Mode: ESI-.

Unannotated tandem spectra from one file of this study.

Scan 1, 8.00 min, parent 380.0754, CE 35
182.0424 100
204.0264 32
320.0484 21
362.0627 21
224.0570 12
222.0412 9
246.0412 8
276.0545 7
183.0462 7
300.0665 5
363.0689 5
181.0347 5
262.0375 4
180.0265 4
195.0516 4
318.0690 3
197.0225 3
254.0705 3
150.0673 3
236.0582 3
244.0253 2
260.0582 2

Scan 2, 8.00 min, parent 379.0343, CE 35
203.0014 100
299.0767 10
300.0389 8
260.0232 7
204.0050 6
254.9813 4
335.0747 4
344.0312 3
123.0447 2
334.0247 2
362.0196 2

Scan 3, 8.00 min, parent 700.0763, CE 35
435.9640 100
436.9707 68
391.9741 43
392.9769 5
301.9035 5
437.9744 5
683.0645 5
300.9204 2
273.9325 2

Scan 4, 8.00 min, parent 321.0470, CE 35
226.0392 100
257.0786 57
241.0820 28
213.0846 28
224.0234 27
276.9226 23
172.0804 22
195.0722 18
239.0664 13
174.9726 11
246.0075 10
241.0947 9
303.0341 8
227.0428 7
275.0363 7
248.0235 5
112.0121 5
275.9312 5
258.0825 5
263.1285 4
277.0521 4
303.1248 3

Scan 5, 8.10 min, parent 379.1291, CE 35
178.0695 100
182.0470 53
204.0310 17
179.0729 17
300.0697 12
320.0528 11
362.0670 11
363.0072 7
224.0616 6
134.0755 6
222.0457 5
361.9640 5
363.0706 4
246.0459 4
276.0591 4
183.0505 3
181.0394 2
197.0272 2

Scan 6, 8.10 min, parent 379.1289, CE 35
178.0489 100
178.9511 15

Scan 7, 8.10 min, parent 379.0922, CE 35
178.0328 100

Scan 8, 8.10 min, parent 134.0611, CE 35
76.9618 100

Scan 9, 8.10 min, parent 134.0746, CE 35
87.0540 100
56.0201 52
115.0515 17
71.0212 16
89.0332 5
57.0404 5
75.0162 5
88.0571 5
59.0198 4
85.0380 4

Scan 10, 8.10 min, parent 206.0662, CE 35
161.9985 100
163.0219 3
163.0339 2

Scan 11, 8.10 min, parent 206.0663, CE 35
161.9319 100
188.0543 4
162.9615 3
163.0511 2
161.0398 2

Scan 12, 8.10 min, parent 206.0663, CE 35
161.9863 100
162.9737 3
163.0147 2

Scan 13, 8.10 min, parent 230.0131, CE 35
151.0561 100
151.0367 50
80.9639 20
96.9583 20
148.0373 8
79.9590 7
187.0025 7
149.0406 6
107.0358 5
149.0213 4
187.0131 4
169.9877 3
108.0435 3
147.0252 3
211.9823 2

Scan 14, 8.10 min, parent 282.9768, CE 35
236.9707 100
208.9757 26
127.0508 25
242.1142 17
96.9596 11
157.0137 10
264.9656 6
167.0346 5
237.9740 4
152.9858 4
139.0031 4
113.0238 4
129.0188 3
192.9808 3
140.9986 3
156.0659 2
174.9110 2

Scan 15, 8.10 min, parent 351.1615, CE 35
175.1118 100
325.1154 100
307.9563 87
323.0995 51
291.0552 45
234.0283 41
332.1541 39
243.0295 38
273.0430 38
324.0836 34
113.0327 23
175.0390 22
333.1540 18
326.1190 14
262.0258 14
157.0267 14
193.0513 14
227.0332 13
304.9393 12
333.0882 12
218.0320 11
236.0442 10

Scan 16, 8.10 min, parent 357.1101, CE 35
178.0139 100
179.0507 2

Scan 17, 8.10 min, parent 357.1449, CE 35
178.0357 100
178.9625 2
179.0133 2

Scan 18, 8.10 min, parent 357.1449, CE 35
178.0294 100
178.9722 2

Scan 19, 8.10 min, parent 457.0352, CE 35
410.9937 100
411.9659 19
410.0246 9

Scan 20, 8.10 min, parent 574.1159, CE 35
395.0394 100
395.9567 14

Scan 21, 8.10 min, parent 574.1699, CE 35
395.0340 100
395.9720 16

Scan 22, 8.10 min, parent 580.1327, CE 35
379.0629 100
380.0187 14
401.0222 4
401.0025 3

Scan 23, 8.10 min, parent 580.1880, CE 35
379.0507 100
401.0331 20
380.0274 16

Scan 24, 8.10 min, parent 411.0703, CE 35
367.0739 100
366.0665 26
323.0809 26
368.0777 16
250.0063 8
324.0842 6
231.9939 4

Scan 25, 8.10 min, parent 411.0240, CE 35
367.9925 100
392.9808 84
164.8950 67
391.9766 66
393.9752 58
313.0558 38
175.0242 33
320.0194 33
368.0159 31
366.0659 30
210.9574 28
294.0404 27
319.0351 26
393.0360 24
293.0568 24
336.9305 21
235.0603 17
232.8737 17
281.9528 16
235.1186 15
367.0694 13
191.8895 13

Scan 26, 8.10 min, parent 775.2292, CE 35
574.0452 100
575.0124 24
596.0052 3
596.0581 2

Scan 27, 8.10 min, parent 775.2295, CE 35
574.0789 100
575.0604 27
597.0350 4
596.0404 2
596.0297 2

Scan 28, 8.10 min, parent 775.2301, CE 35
574.1162 100
575.0547 25
596.0178 3
596.0540 3

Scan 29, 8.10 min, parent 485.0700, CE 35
172.9910 100
405.9941 68
404.9936 41
355.8972 24
365.9675 16
273.8848 15
466.0734 14
467.0784 14
307.0675 13
334.8129 12
365.9273 12
389.9656 12
387.7747 12
254.8561 10
263.1035 10
325.0263 9
349.0170 6
386.7603 5
173.9942 4
340.0126 4
348.0335 4
402.9948 3

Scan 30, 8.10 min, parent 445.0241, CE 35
399.0175 100
400.0206 11
417.0281 8
263.1034 2

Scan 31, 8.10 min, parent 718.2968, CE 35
432.2023 100
263.1034 15
433.2056 14
620.7204 10
566.1642 7
565.1611 4
454.9859 4
700.2846 3
256.1704 3
588.7704 3
583.9799 2
674.0516 2
582.9845 2
600.2535 2
453.0019 2

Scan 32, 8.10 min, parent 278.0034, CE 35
231.9927 100
234.0084 74
156.9383 35
215.9963 24
259.9904 21
232.9944 15
128.9408 15
235.0109 8
100.9432 6
148.0545 5
199.0801 5
84.9467 5
216.9979 4
157.9383 3
233.9809 2
260.9924 2

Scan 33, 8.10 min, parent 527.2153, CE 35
263.1034 100
264.1068 10
481.1115 8
262.8679 4
241.1191 4
351.9418 3
242.0125 3

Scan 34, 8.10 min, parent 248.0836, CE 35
162.0381 100
128.0472 90
119.0283 11
179.0712 6
163.0421 4
129.0507 4
84.0532 4
180.9295 3

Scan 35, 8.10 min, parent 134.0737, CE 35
56.0191 100
87.0529 22
77.0466 19
115.0503 6
71.0200 6
82.9533 5
104.0598 4
75.0150 3

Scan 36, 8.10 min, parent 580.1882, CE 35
379.1285 100
401.1133 17
380.1321 15
402.1170 3

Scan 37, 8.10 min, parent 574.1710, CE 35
395.0952 100
396.0989 14
351.1017 2

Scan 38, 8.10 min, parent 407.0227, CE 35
362.0198 100
160.8922 35
390.1297 27
312.8307 23
288.9685 17
161.8936 16
232.8739 16
326.0814 14
308.9050 13
360.7912 12
159.8934 12
325.0779 11
263.1032 11
342.7802 11
388.9812 10
318.0303 10
264.1067 10
306.9791 10
254.8558 8
389.9846 8
326.9154 7
270.9399 6

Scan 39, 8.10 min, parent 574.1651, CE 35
395.0891 100
396.0928 14
351.0957 3

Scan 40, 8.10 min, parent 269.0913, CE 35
113.0333 100
175.0397 29
141.0108 24
85.0358 18
95.0211 15
251.0784 6
114.0369 5
99.0164 4
103.0117 2

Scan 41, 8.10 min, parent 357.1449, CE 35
178.0215 100

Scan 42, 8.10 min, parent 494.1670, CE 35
396.7869 100
374.8050 84
451.0827 77
175.0243 13
476.1137 10
476.7450 9
476.1553 8
313.0560 8
230.0120 6
420.9982 6
318.1341 6
263.1029 5
414.9886 5
358.8397 5
319.0815 5
396.9212 4
375.1290 4
312.8306 4
319.0462 3
376.0822 3
230.9962 3
474.7489 3

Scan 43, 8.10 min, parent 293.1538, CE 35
131.0850 100
279.1389 39
113.0364 7
101.0352 6
173.0996 6
250.0548 5
132.0885 5
276.0824 3
124.0201 3
143.0495 2

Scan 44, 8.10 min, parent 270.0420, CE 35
140.9987 100
184.0046 4
142.0023 3
225.9542 2

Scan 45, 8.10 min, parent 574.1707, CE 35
395.0509 100

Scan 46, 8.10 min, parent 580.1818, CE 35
379.1220 100
401.1069 18
380.1256 15
402.1106 3

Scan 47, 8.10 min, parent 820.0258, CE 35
555.9132 100
556.9155 22
511.9237 9
453.8939 8
537.9023 4
556.6897 3
574.9250 3

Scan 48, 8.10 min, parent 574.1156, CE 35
395.0092 100
395.9615 6

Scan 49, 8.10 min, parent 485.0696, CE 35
172.9909 100
405.9936 37
404.9928 22
263.1033 19
389.9653 13
387.7746 11
307.0675 7
355.8962 6
334.8133 6
254.8562 5
467.0789 5
388.9720 5
466.0741 5
386.7607 4
310.0788 4
273.8854 4
340.0132 4
173.9942 4
325.0273 3
365.9281 3
440.0679 3
221.8422 3

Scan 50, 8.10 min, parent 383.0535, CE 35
263.1034 100
264.1068 14
365.0426 8
145.0615 6
346.0258 5
265.0108 4
347.0278 3

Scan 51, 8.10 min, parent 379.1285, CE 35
178.0100 100
134.1200 3

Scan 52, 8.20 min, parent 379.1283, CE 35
178.0598 100
178.9513 8

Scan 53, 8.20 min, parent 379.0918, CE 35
178.0693 100
178.9634 2

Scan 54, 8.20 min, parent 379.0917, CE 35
177.9990 100
178.9664 7

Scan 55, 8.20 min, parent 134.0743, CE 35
77.0102 100

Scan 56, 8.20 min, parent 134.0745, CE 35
76.9949 100
55.9265 2

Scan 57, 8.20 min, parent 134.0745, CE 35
76.9669 100
55.9218 2

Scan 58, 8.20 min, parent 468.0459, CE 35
370.0775 100
339.9242 50
420.9996 28
422.0025 20
450.8987 12
371.0806 12
370.7966 11
263.1034 11
387.7563 7
423.0887 6
422.9937 5
424.9492 5
285.9312 5
272.9917 5
369.7854 4
349.0166 4
347.9461 4
291.0870 4
264.1067 3
393.8341 3
424.0699 3
387.9681 3

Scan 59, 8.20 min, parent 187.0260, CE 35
107.0612 100
79.9658 86
80.9737 53
125.1099 50
114.0136 39
142.0476 36
143.0858 16
108.0564 12
169.0672 10
160.0013 9
82.0382 9
144.1171 8
102.0662 7
143.0497 7
169.1036 7
127.0275 5
169.0781 4
125.0733 4
120.0574 4
125.0368 3

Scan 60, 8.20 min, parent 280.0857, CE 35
124.0069 100
238.1191 17
262.0747 17
234.8691 17
199.9647 15
145.0614 12
262.9652 7
243.7899 7
96.9598 6
126.0027 5
106.9802 5
200.0710 4
239.1028 4
262.0170 4
237.0080 4
234.9917 4
261.0870 3
232.8734 3
233.8734 3
263.0898 3
265.9554 3
241.7926 2
